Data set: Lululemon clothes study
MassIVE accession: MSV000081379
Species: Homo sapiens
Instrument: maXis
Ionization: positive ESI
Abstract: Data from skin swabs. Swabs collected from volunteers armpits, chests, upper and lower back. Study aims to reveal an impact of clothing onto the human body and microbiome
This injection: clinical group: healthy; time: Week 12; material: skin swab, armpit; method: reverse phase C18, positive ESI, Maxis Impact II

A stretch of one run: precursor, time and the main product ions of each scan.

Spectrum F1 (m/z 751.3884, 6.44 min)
133.090 | 73
263.135 | 81
480.266 | 77
583.440 | 75
631.443 | 151
632.437 | 95
649.450 | 81
650.448 | 159
651.463 | 137
671.501 | 149
672.500 | 81
711.918 | 71
749.513 | 131
751.392 | 1000

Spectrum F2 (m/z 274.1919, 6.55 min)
89.057 | 51
93.948 | 47
103.013 | 51
129.063 | 49
140.085 | 51
183.169 | 66
184.175 | 45
190.106 | 53
212.147 | 143
256.199 | 119
256.227 | 56
257.210 | 49
271.996 | 58
274.190 | 1000

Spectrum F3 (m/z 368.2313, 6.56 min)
155.102 | 312
157.120 | 361
170.070 | 238
177.112 | 229
191.060 | 303
203.110 | 246
268.262 | 410
289.130 | 271
324.321 | 688
327.075 | 344
328.060 | 410
366.148 | 254
366.289 | 246
368.234 | 1000

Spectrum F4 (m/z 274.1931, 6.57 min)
107.067 | 51
109.102 | 48
115.034 | 70
128.159 | 41
139.043 | 44
165.169 | 44
208.011 | 65
212.140 | 87
226.160 | 97
254.191 | 44
255.215 | 51
256.205 | 202
257.206 | 155
274.191 | 1000

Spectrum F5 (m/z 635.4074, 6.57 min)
152.064 | 58
171.074 | 58
184.075 | 79
275.182 | 62
305.233 | 60
317.167 | 58
328.163 | 64
328.704 | 60
377.167 | 62
425.309 | 81
557.453 | 66
589.338 | 75
633.411 | 70
635.413 | 1000

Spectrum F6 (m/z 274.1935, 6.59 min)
174.075 | 125
182.135 | 103
183.172 | 218
184.116 | 148
198.124 | 100
199.121 | 118
200.199 | 225
212.143 | 225
226.157 | 103
227.159 | 100
254.184 | 148
256.205 | 528
257.209 | 302
274.194 | 1000

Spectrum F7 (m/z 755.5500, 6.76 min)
99.080 | 312
115.076 | 94
117.091 | 80
157.123 | 1000
158.126 | 77
175.133 | 104
215.165 | 468
216.168 | 64
233.175 | 139
273.207 | 129
331.249 | 65
349.260 | 51
752.522 | 65
755.554 | 123

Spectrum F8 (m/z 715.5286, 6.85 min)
115.112 | 457
117.089 | 206
173.154 | 1000
191.161 | 233
231.196 | 550
232.195 | 111
249.202 | 215
250.213 | 120
289.235 | 113
307.245 | 134
347.276 | 131
655.497 | 959
656.501 | 213
657.505 | 201

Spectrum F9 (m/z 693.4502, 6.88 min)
99.082 | 51
157.141 | 43
173.157 | 62
189.166 | 54
191.080 | 54
222.136 | 60
239.158 | 51
356.215 | 74
437.321 | 57
483.237 | 49
579.375 | 46
597.325 | 48
626.785 | 48
693.454 | 1000

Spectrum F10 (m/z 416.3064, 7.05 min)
81.030 | 106
99.080 | 813
101.097 | 126
115.076 | 244
117.090 | 1000
135.103 | 90
157.123 | 711
175.133 | 550
176.139 | 94
215.164 | 117
233.174 | 470
251.185 | 151
291.217 | 237
407.307 | 84

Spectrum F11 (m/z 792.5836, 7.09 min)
99.081 | 100
101.096 | 102
115.074 | 211
115.111 | 710
117.091 | 889
118.094 | 97
173.154 | 1000
174.158 | 118
175.133 | 733
176.137 | 114
231.194 | 420
233.175 | 445
291.215 | 239
349.259 | 161

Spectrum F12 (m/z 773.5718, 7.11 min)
115.111 | 370
117.090 | 241
173.153 | 705
174.157 | 206
176.139 | 86
191.163 | 182
231.194 | 512
249.206 | 190
347.275 | 97
349.255 | 93
365.290 | 94
713.538 | 1000
714.543 | 544
715.548 | 92

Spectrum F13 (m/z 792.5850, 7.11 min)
115.076 | 127
115.111 | 563
116.114 | 141
117.091 | 894
118.094 | 99
173.154 | 1000
174.158 | 125
175.132 | 551
231.195 | 385
233.174 | 498
291.216 | 212
349.257 | 233
407.302 | 104
465.341 | 112

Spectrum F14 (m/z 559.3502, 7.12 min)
109.063 | 81
133.084 | 149
173.160 | 78
174.154 | 104
177.112 | 197
192.081 | 78
197.229 | 107
232.124 | 119
239.125 | 81
439.335 | 99
479.344 | 84
479.395 | 1000
480.395 | 206
497.402 | 251

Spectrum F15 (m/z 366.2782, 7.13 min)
81.033 | 106
115.110 | 322
116.118 | 110
117.090 | 741
118.092 | 163
146.076 | 113
173.154 | 352
175.133 | 1000
233.176 | 545
234.161 | 123
291.219 | 189
309.221 | 159
329.218 | 123
349.265 | 223

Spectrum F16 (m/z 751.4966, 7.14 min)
115.081 | 67
177.118 | 59
209.041 | 59
249.062 | 90
307.109 | 63
385.239 | 143
386.236 | 100
386.723 | 55
539.274 | 57
599.327 | 57
634.377 | 65
657.351 | 55
735.341 | 57
751.499 | 1000

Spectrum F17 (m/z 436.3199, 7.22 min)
99.080 | 229
101.082 | 69
101.096 | 67
115.076 | 181
117.091 | 1000
118.095 | 64
135.100 | 98
157.121 | 379
158.123 | 78
175.133 | 535
176.136 | 128
233.173 | 283
251.184 | 66
291.217 | 175

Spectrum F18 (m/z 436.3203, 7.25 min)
81.070 | 125
99.080 | 515
101.096 | 117
115.076 | 171
117.091 | 1000
118.094 | 64
135.103 | 52
157.121 | 462
158.126 | 84
175.132 | 886
195.147 | 68
215.167 | 85
233.175 | 363
291.215 | 186

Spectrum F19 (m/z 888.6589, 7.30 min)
115.117 | 104
117.088 | 85
118.085 | 175
157.097 | 93
157.122 | 212
215.159 | 85
273.170 | 90
292.226 | 85
455.300 | 104
500.321 | 161
500.820 | 96
851.589 | 88
871.621 | 85
888.659 | 1000

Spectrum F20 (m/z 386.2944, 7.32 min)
99.079 | 51
101.097 | 56
115.074 | 52
115.111 | 422
117.091 | 1000
118.093 | 92
135.100 | 101
173.153 | 196
175.132 | 694
176.135 | 66
233.174 | 288
291.216 | 83
309.224 | 47
349.256 | 46

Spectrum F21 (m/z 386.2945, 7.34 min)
99.079 | 46
115.075 | 78
115.111 | 355
117.090 | 1000
118.093 | 47
135.100 | 47
173.120 | 28
173.153 | 239
175.132 | 521
176.136 | 59
233.175 | 221
234.177 | 26
291.216 | 93
349.256 | 40

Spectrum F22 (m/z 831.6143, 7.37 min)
115.110 | 260
173.153 | 1000
174.158 | 180
175.132 | 122
191.164 | 161
231.194 | 622
232.192 | 204
249.205 | 323
289.241 | 234
307.246 | 191
365.290 | 102
771.582 | 820
772.585 | 356
773.587 | 169

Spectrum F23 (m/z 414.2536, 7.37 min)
115.077 | 711
117.074 | 673
119.091 | 711
188.025 | 711
189.006 | 654
191.017 | 711
193.130 | 769
207.021 | 615
209.025 | 1000
211.035 | 596
249.056 | 961
309.095 | 884
345.105 | 596
412.726 | 673

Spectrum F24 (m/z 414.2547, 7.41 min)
115.112 | 887
154.097 | 613
161.011 | 565
173.154 | 516
175.117 | 516
191.021 | 742
206.046 | 758
208.120 | 500
249.036 | 548
253.053 | 597
377.198 | 548
387.984 | 500
412.747 | 1000
414.255 | 758

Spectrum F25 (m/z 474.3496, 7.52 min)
99.077 | 618
115.076 | 260
117.091 | 1000
157.123 | 988
158.125 | 497
166.123 | 364
175.131 | 885
189.134 | 242
233.176 | 364
242.174 | 255
291.216 | 291
307.118 | 218
367.277 | 394
419.241 | 236

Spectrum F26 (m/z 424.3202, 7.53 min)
101.095 | 51
115.075 | 86
115.112 | 871
116.115 | 53
117.091 | 1000
118.095 | 60
173.154 | 491
174.155 | 68
175.134 | 895
176.136 | 90
233.176 | 481
234.179 | 81
291.217 | 173
349.261 | 72

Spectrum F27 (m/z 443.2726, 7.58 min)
93.069 | 725
115.112 | 863
127.069 | 647
173.151 | 883
191.006 | 588
235.047 | 687
245.043 | 588
247.047 | 1000
249.071 | 765
307.065 | 863
307.109 | 784
344.140 | 687
420.191 | 843
423.194 | 902

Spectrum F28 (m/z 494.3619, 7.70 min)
99.080 | 407
101.097 | 97
115.075 | 164
117.091 | 1000
157.123 | 454
158.131 | 70
175.132 | 514
176.136 | 154
233.174 | 292
234.178 | 66
283.181 | 60
291.216 | 196
299.290 | 63
349.260 | 59

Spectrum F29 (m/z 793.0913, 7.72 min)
101.097 | 114
115.076 | 204
115.111 | 859
116.114 | 116
117.091 | 726
173.154 | 1000
174.157 | 128
175.133 | 522
231.195 | 167
233.175 | 637
291.218 | 235
349.261 | 161
407.301 | 93
465.344 | 94

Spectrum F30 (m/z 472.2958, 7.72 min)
116.118 | 306
117.086 | 208
173.155 | 424
189.006 | 396
191.020 | 285
205.019 | 271
231.052 | 285
247.046 | 312
262.067 | 215
289.088 | 299
307.101 | 431
363.135 | 215
470.794 | 271
472.294 | 1000

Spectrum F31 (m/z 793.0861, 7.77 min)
115.075 | 261
115.112 | 684
117.091 | 594
118.094 | 91
173.154 | 1000
174.158 | 165
175.134 | 614
231.198 | 278
233.177 | 316
289.235 | 93
291.213 | 207
350.263 | 120
523.385 | 89
582.429 | 87

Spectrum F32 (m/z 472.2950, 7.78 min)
77.057 | 136
115.111 | 216
115.127 | 188
150.082 | 183
154.061 | 131
173.134 | 150
174.160 | 169
231.188 | 136
247.028 | 131
249.063 | 131
309.092 | 193
367.138 | 216
425.183 | 146
472.301 | 1000

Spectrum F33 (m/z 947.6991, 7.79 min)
115.114 | 246
117.091 | 203
173.154 | 1000
174.155 | 143
231.195 | 282
232.202 | 99
233.174 | 94
249.209 | 286
289.238 | 192
291.216 | 118
307.249 | 165
581.442 | 98
887.665 | 595
888.675 | 318

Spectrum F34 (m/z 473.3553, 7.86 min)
101.095 | 59
115.075 | 118
115.112 | 533
116.114 | 98
117.091 | 1000
118.095 | 98
157.119 | 68
173.154 | 372
175.134 | 515
176.138 | 71
231.163 | 63
233.177 | 336
291.219 | 210
407.307 | 59

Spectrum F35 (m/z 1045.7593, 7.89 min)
99.080 | 373
101.098 | 210
115.075 | 218
118.094 | 119
157.123 | 1000
158.126 | 118
175.132 | 187
215.164 | 494
233.176 | 388
273.205 | 254
291.217 | 184
331.248 | 169
349.264 | 121
1045.770 | 372

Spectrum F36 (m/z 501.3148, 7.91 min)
115.110 | 742
117.090 | 300
173.153 | 467
191.020 | 392
191.045 | 375
193.015 | 292
207.008 | 308
249.063 | 275
307.106 | 342
347.141 | 317
365.144 | 275
422.229 | 267
424.200 | 317
501.315 | 1000

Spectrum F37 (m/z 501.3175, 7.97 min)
115.062 | 148
115.110 | 329
157.126 | 161
173.152 | 263
175.130 | 161
193.010 | 202
207.012 | 144
231.122 | 140
247.050 | 173
248.047 | 136
307.103 | 177
425.197 | 165
481.239 | 206
501.318 | 1000

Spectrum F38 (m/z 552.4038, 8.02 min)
99.080 | 588
100.084 | 115
101.096 | 128
115.076 | 255
117.091 | 1000
157.122 | 796
158.126 | 94
175.133 | 705
176.137 | 86
215.164 | 190
233.176 | 500
234.177 | 104
291.217 | 209
349.262 | 181

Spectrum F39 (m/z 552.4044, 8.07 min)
99.079 | 765
101.092 | 215
115.077 | 356
117.092 | 960
117.122 | 221
118.093 | 221
157.122 | 1000
159.136 | 248
173.115 | 228
175.130 | 718
215.164 | 201
233.177 | 383
291.211 | 195
531.826 | 195

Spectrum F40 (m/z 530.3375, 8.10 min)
115.117 | 514
117.093 | 208
173.153 | 514
175.131 | 188
189.005 | 319
210.033 | 243
231.194 | 188
247.049 | 368
249.069 | 250
267.078 | 194
305.094 | 201
307.108 | 361
426.310 | 354
530.336 | 1000

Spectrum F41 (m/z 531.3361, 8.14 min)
173.152 | 1000
174.060 | 479
175.129 | 718
191.022 | 704
207.017 | 409
231.194 | 437
233.173 | 648
247.043 | 493
249.063 | 774
305.089 | 634
307.097 | 606
308.095 | 507
528.842 | 578
531.344 | 789

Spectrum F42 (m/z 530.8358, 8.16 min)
115.110 | 618
115.135 | 336
117.091 | 527
160.971 | 264
173.155 | 554
175.133 | 282
177.007 | 391
186.979 | 254
195.015 | 264
231.194 | 291
365.156 | 273
483.237 | 254
521.261 | 273
530.841 | 1000

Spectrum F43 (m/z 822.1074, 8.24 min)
101.096 | 272
115.074 | 136
115.111 | 861
117.091 | 819
159.136 | 124
173.154 | 1000
174.155 | 112
175.133 | 661
231.196 | 336
233.176 | 535
291.217 | 296
349.260 | 314
407.298 | 128
523.386 | 105

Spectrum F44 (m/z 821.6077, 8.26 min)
101.096 | 250
115.074 | 195
115.113 | 557
117.091 | 727
135.103 | 126
173.154 | 1000
174.154 | 206
175.134 | 519
231.158 | 165
231.199 | 220
233.175 | 493
291.218 | 284
349.255 | 209
407.309 | 197

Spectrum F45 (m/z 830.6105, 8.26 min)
101.097 | 145
115.075 | 185
115.090 | 126
115.112 | 732
117.091 | 704
173.155 | 1000
174.158 | 142
175.133 | 531
191.162 | 137
231.197 | 304
233.175 | 218
291.220 | 408
407.303 | 163
581.430 | 130

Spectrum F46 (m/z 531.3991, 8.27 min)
99.080 | 50
101.096 | 57
115.075 | 87
115.112 | 623
116.115 | 55
117.091 | 1000
118.095 | 51
173.154 | 561
174.157 | 66
175.133 | 572
176.137 | 52
233.175 | 304
291.216 | 130
349.259 | 59

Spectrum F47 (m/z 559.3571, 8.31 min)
115.111 | 268
117.090 | 732
117.120 | 285
161.012 | 317
173.152 | 406
201.023 | 252
233.178 | 1000
247.048 | 285
261.062 | 293
291.219 | 585
367.272 | 406
465.344 | 390
483.365 | 252
559.364 | 634

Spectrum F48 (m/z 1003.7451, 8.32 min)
115.111 | 314
117.091 | 162
173.153 | 1000
174.155 | 91
175.134 | 164
231.196 | 594
232.199 | 164
233.179 | 170
249.207 | 112
289.237 | 264
290.238 | 89
291.222 | 77
307.246 | 152
1003.753 | 229

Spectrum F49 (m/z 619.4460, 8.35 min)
99.081 | 491
101.093 | 242
115.075 | 187
117.091 | 912
157.121 | 769
175.134 | 1000
215.163 | 491
233.175 | 586
291.218 | 561
349.259 | 234
407.299 | 238
425.309 | 194
465.345 | 209
581.424 | 234

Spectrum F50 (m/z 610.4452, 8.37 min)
99.079 | 526
115.076 | 291
117.038 | 131
117.091 | 1000
157.122 | 980
158.129 | 207
173.114 | 235
175.133 | 618
176.137 | 227
207.762 | 135
215.165 | 287
233.176 | 434
234.177 | 219
291.211 | 231

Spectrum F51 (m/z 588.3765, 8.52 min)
115.073 | 562
115.110 | 526
173.156 | 1000
173.220 | 702
174.158 | 666
175.132 | 579
189.010 | 562
191.022 | 947
202.990 | 544
231.194 | 614
247.061 | 562
307.103 | 579
308.105 | 824
365.145 | 737

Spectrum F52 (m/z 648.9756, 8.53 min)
99.079 | 282
115.078 | 399
117.092 | 628
157.122 | 727
158.124 | 256
159.137 | 161
175.107 | 206
175.133 | 1000
215.167 | 179
233.177 | 282
234.180 | 247
291.219 | 175
291.320 | 157
309.227 | 301

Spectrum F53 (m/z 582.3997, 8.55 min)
81.033 | 99
115.112 | 474
117.091 | 246
118.094 | 105
173.154 | 377
174.159 | 111
175.137 | 199
191.158 | 105
214.151 | 111
231.195 | 129
318.710 | 140
447.288 | 196
579.946 | 161
582.405 | 1000

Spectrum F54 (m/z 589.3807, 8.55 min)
99.081 | 139
101.095 | 208
115.075 | 144
115.111 | 611
116.115 | 109
117.090 | 1000
118.093 | 158
173.153 | 880
175.133 | 872
176.138 | 170
231.196 | 125
233.176 | 659
291.216 | 164
349.256 | 231

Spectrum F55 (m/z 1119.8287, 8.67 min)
115.111 | 458
173.153 | 1000
174.155 | 129
189.147 | 171
191.165 | 358
231.159 | 165
231.194 | 293
232.206 | 174
233.174 | 168
289.238 | 229
291.212 | 152
347.279 | 281
365.292 | 245
1119.838 | 497

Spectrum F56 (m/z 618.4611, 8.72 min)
101.096 | 183
115.074 | 176
115.112 | 860
117.091 | 1000
118.095 | 98
159.139 | 113
173.154 | 900
174.159 | 120
175.133 | 946
176.136 | 136
231.196 | 156
233.174 | 470
291.218 | 198
349.257 | 158

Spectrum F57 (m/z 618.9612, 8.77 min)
99.082 | 95
101.094 | 101
115.074 | 95
115.112 | 736
117.091 | 898
173.154 | 1000
174.157 | 148
175.133 | 746
176.139 | 103
231.195 | 184
233.176 | 367
291.217 | 171
349.260 | 119
407.302 | 115

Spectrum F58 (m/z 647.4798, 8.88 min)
115.111 | 600
116.077 | 105
117.090 | 1000
159.137 | 156
173.154 | 925
174.158 | 152
175.133 | 469
176.134 | 170
203.166 | 130
231.197 | 177
233.175 | 359
291.218 | 343
349.257 | 217
407.296 | 114

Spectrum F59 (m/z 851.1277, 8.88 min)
101.097 | 130
115.075 | 171
115.111 | 436
117.090 | 522
173.153 | 1000
174.156 | 342
175.133 | 562
176.134 | 165
231.165 | 129
231.195 | 274
233.176 | 316
291.217 | 207
349.262 | 186
407.299 | 255

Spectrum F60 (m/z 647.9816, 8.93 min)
101.096 | 141
115.074 | 218
115.111 | 761
116.116 | 139
117.090 | 663
173.153 | 1000
175.134 | 717
176.137 | 218
231.193 | 312
232.201 | 125
233.175 | 599
234.180 | 119
291.214 | 314
349.257 | 125

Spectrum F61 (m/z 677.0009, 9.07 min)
99.081 | 100
101.096 | 156
115.076 | 216
115.111 | 719
117.091 | 743
159.138 | 143
173.154 | 1000
174.154 | 111
175.133 | 638
231.198 | 244
232.207 | 87
233.174 | 376
291.216 | 322
407.304 | 138

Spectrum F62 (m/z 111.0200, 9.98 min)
79.018 | 797
87.003 | 1000
88.006 | 478
91.005 | 507
92.944 | 464
97.009 | 478
98.962 | 753
99.013 | 638
100.014 | 928
100.957 | 406
101.008 | 870
106.014 | 493
108.957 | 478
109.017 | 928

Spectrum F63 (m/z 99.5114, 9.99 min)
74.940 | 552
88.021 | 263
97.011 | 1000
97.949 | 658

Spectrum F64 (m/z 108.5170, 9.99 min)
89.957 | 191
90.946 | 252
91.026 | 278
96.008 | 339
97.949 | 200
98.013 | 1000
100.014 | 278

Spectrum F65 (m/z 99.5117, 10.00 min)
79.017 | 972
85.942 | 806
88.002 | 861
88.022 | 833
91.024 | 778
97.008 | 1000
